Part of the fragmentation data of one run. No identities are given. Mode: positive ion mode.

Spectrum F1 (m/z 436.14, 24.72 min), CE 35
big peaks (30-100%) at m/z 346.06, 347.10.
small peaks (0-5%) at m/z 217.04, 218.09, 307.03, 308.11.

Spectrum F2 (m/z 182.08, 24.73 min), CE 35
big peaks (30-100%) at m/z 164.88.
mid-size peaks (5-30%) at m/z 135.94.

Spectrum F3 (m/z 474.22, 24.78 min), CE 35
big peaks (30-100%) at m/z 384.16.
mid-size peaks (5-30%) at m/z 293.49, 294.14, 311.73, 340.17, 456.16.
small peaks (0-5%) at m/z 144.18, 175.09, 229.22, 233.13, 246.18, 255.07, 257.14, 258.71, 271.05, 288.12, 289.02, 309.24, 324.85, 328.40, 342.80, 345.30, 358.07, 371.94, 398.72, 410.23, 414.05, 416.14, 428.79, 438.31, 457.75.

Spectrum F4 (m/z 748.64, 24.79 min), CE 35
big peaks (30-100%) at m/z 573.27, 586.55, 617.17, 618.22, 663.29, 704.00, 730.59.
mid-size peaks (5-30%) at m/z 387.14, 505.37, 526.89, 660.00, 732.29.

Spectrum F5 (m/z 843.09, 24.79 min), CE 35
big peaks (30-100%) at m/z 630.26, 752.38, 797.10.
mid-size peaks (5-30%) at m/z 326.04, 434.12, 512.20, 549.27, 603.30, 622.12, 641.08, 668.05, 753.22, 766.30, 826.12.

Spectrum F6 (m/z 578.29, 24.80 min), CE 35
big peaks (30-100%) at m/z 447.11.
small peaks (0-5%) at m/z 396.78, 402.98, 445.73, 488.27, 557.89, 560.70.

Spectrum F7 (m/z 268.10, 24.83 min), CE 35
big peaks (30-100%) at m/z 135.92.
small peaks (0-5%) at m/z 178.00.

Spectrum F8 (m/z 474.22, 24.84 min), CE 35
big peaks (30-100%) at m/z 294.03, 311.93, 384.17.
mid-size peaks (5-30%) at m/z 228.23, 240.92, 255.08, 258.80, 288.27, 324.94, 340.14, 343.05, 398.81, 442.30, 456.33.
small peaks (0-5%) at m/z 147.04, 175.08, 177.94, 180.88, 190.94, 239.00, 247.81, 288.89, 296.09, 321.81, 341.38, 342.25, 344.14, 345.20, 378.65, 381.08, 385.34, 401.83, 409.72, 430.51, 444.12, 455.67.

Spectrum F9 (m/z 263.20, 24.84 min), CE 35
big peaks (30-100%) at m/z 131.99, 216.97, 245.11, 246.04.
mid-size peaks (5-30%) at m/z 133.94, 137.08, 175.92, 177.97, 190.02, 195.05, 198.79, 207.12, 215.50, 219.03, 221.05, 221.93, 227.17, 235.12, 260.80, 263.29.
small peaks (0-5%) at m/z 98.99, 99.81, 107.31, 134.90, 148.07, 152.08, 162.03, 165.06, 177.18, 179.92, 191.53, 193.25, 202.18, 203.11, 204.90, 253.63.

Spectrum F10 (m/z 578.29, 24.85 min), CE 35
big peaks (30-100%) at m/z 447.13.
small peaks (0-5%) at m/z 271.79, 313.04, 346.29, 355.92, 402.43, 445.46, 449.36, 479.77, 560.18.

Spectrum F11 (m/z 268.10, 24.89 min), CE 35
big peaks (30-100%) at m/z 135.90.

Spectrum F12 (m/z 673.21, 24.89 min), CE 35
big peaks (30-100%) at m/z 542.18, 654.59.
mid-size peaks (5-30%) at m/z 257.80, 284.19, 308.22, 379.61, 417.18, 434.28, 443.24, 471.11, 473.73, 491.78, 494.49, 507.08, 508.00, 539.22, 543.38, 559.68, 566.71, 567.98, 579.17, 627.46, 629.47, 659.05.

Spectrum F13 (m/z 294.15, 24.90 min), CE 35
big peaks (30-100%) at m/z 276.10.
small peaks (0-5%) at m/z 131.94.

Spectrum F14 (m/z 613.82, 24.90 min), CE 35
big peaks (30-100%) at m/z 355.07, 434.07, 482.01, 483.99.
mid-size peaks (5-30%) at m/z 302.11, 306.11, 323.30, 333.47, 340.27, 356.12, 370.37, 389.00, 416.10, 432.99, 434.89, 435.73, 452.09, 466.21, 483.21, 485.20, 505.01, 515.69, 525.10, 526.67, 548.16, 550.84, 564.68, 569.14, 576.87, 580.90, 592.79, 595.36, 596.18, 597.23.
small peaks (0-5%) at m/z 295.22, 414.53.

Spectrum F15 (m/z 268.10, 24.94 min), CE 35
big peaks (30-100%) at m/z 135.87.

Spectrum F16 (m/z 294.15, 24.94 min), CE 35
big peaks (30-100%) at m/z 276.09.

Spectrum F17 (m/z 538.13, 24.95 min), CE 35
big peaks (30-100%) at m/z 334.00, 409.04.
mid-size peaks (5-30%) at m/z 231.01, 305.99, 317.00, 520.11.

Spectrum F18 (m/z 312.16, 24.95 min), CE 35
big peaks (30-100%) at m/z 131.98, 180.98.
mid-size peaks (5-30%) at m/z 293.89.
small peaks (0-5%) at m/z 134.95, 163.03, 182.10, 252.20, 266.21, 274.72, 303.20.

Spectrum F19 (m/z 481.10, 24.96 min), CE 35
big peaks (30-100%) at m/z 352.05.
mid-size peaks (5-30%) at m/z 463.09.
small peaks (0-5%) at m/z 198.89, 335.06, 350.06.

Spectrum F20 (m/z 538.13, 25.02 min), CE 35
big peaks (30-100%) at m/z 334.02, 409.02.
mid-size peaks (5-30%) at m/z 230.99, 306.02, 520.13.
small peaks (0-5%) at m/z 317.03, 463.15.

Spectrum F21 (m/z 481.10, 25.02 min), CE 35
big peaks (30-100%) at m/z 352.06.
mid-size peaks (5-30%) at m/z 463.19.
small peaks (0-5%) at m/z 198.91, 334.08, 335.10.

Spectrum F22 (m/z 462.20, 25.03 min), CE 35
big peaks (30-100%) at m/z 132.01, 444.25.
mid-size peaks (5-30%) at m/z 147.11, 182.01, 193.25, 330.99, 333.17, 373.46, 381.23.
small peaks (0-5%) at m/z 190.99, 206.87, 209.03, 222.02, 224.97, 253.92, 274.05, 282.08, 285.39, 313.26, 315.16, 345.25, 416.06, 445.54.

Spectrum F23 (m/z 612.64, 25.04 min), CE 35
big peaks (30-100%) at m/z 338.16, 355.27, 407.92, 421.38, 462.29, 465.40, 503.25, 506.19, 595.20.
mid-size peaks (5-30%) at m/z 350.96, 359.58, 367.40, 369.12, 408.98, 431.67, 435.02, 437.05, 449.80, 480.44, 481.14, 483.95, 596.94.

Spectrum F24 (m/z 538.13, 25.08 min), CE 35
big peaks (30-100%) at m/z 333.99, 409.05.
mid-size peaks (5-30%) at m/z 231.01, 306.06, 317.00, 520.21.

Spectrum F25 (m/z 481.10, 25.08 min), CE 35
big peaks (30-100%) at m/z 352.03.
mid-size peaks (5-30%) at m/z 463.13.
small peaks (0-5%) at m/z 199.07, 334.05, 335.00.

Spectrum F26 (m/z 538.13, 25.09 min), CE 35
big peaks (30-100%) at m/z 334.00, 335.07, 409.06, 410.11.
mid-size peaks (5-30%) at m/z 230.99, 306.00, 307.00, 521.12.
small peaks (0-5%) at m/z 232.02, 317.08, 318.01, 446.38, 464.08.

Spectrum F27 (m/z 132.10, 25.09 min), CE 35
big peaks (30-100%) at m/z 85.85.

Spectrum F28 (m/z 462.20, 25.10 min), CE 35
big peaks (30-100%) at m/z 132.00, 444.38.
mid-size peaks (5-30%) at m/z 193.08, 193.99, 207.09, 209.20, 278.29, 282.02, 287.10, 312.01, 313.02, 325.29, 329.34, 331.12, 365.37, 372.22, 416.11, 418.34, 443.59.
small peaks (0-5%) at m/z 307.88, 325.96, 332.58, 338.86, 344.94, 355.10, 357.22, 372.94, 384.31, 395.92, 461.81.

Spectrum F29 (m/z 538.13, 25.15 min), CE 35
big peaks (30-100%) at m/z 334.06, 335.01, 409.02, 410.05.
mid-size peaks (5-30%) at m/z 231.03, 305.99, 307.07, 521.13.
small peaks (0-5%) at m/z 180.97, 232.07, 317.06, 318.01, 392.17, 520.17.

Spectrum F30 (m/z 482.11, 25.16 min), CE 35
big peaks (30-100%) at m/z 352.09, 353.05.
mid-size peaks (5-30%) at m/z 464.15.
small peaks (0-5%) at m/z 199.08, 199.98, 231.06, 335.03, 336.09, 463.19.

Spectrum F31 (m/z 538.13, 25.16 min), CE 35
big peaks (30-100%) at m/z 335.15, 336.08, 411.13.
mid-size peaks (5-30%) at m/z 231.08, 308.06, 319.13, 334.01, 409.07, 410.18, 522.17.
small peaks (0-5%) at m/z 232.16, 232.95, 306.05, 307.21, 465.06, 521.45.

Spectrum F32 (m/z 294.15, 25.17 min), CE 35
big peaks (30-100%) at m/z 277.08.
mid-size peaks (5-30%) at m/z 166.04.
small peaks (0-5%) at m/z 249.15.

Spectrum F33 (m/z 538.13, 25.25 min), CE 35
big peaks (30-100%) at m/z 333.98, 335.00, 409.04, 410.03.
mid-size peaks (5-30%) at m/z 230.99, 305.95, 307.05, 521.15.
small peaks (0-5%) at m/z 232.06, 317.00, 318.05, 520.10.

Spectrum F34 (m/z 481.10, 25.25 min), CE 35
big peaks (30-100%) at m/z 352.07, 353.05.
mid-size peaks (5-30%) at m/z 464.22.
small peaks (0-5%) at m/z 200.07, 335.10, 336.11, 463.12.

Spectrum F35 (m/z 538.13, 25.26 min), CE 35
big peaks (30-100%) at m/z 334.04, 335.16, 336.01, 410.05, 411.05.
mid-size peaks (5-30%) at m/z 231.02, 308.10, 319.11, 409.04, 521.26, 522.14.
small peaks (0-5%) at m/z 232.15, 233.02, 306.04, 306.95, 318.01, 465.23.

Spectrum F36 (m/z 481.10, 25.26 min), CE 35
big peaks (30-100%) at m/z 354.07.
mid-size peaks (5-30%) at m/z 352.03, 353.19, 465.17.
small peaks (0-5%) at m/z 199.05, 336.05, 337.07.

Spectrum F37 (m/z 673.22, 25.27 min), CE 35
big peaks (30-100%) at m/z 456.02, 511.10, 543.27, 553.21, 574.95, 581.04, 644.82, 650.56.
mid-size peaks (5-30%) at m/z 372.42, 413.20, 495.82, 544.17, 545.06.

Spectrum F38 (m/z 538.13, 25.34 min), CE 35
big peaks (30-100%) at m/z 336.06, 411.06.
mid-size peaks (5-30%) at m/z 308.03, 334.03, 335.02, 409.10, 410.21, 522.26.
small peaks (0-5%) at m/z 231.06, 233.05, 306.05, 307.23, 317.00, 319.07, 521.62.

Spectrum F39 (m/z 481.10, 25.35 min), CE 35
big peaks (30-100%) at m/z 354.06.
mid-size peaks (5-30%) at m/z 352.02, 353.20, 465.20.
small peaks (0-5%) at m/z 198.93, 335.95, 337.02, 464.43.

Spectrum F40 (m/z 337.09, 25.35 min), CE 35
big peaks (30-100%) at m/z 156.92, 246.93.
mid-size peaks (5-30%) at m/z 128.89, 318.91.
small peaks (0-5%) at m/z 138.94, 229.03.

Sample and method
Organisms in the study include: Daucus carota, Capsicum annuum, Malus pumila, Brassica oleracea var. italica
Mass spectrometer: LTQ-FT (Thermo Fisher Scientific)
This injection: organism: Allium cepa; isolate: KDRI2022_SE62_KP012; tissue: peeled bulb
Data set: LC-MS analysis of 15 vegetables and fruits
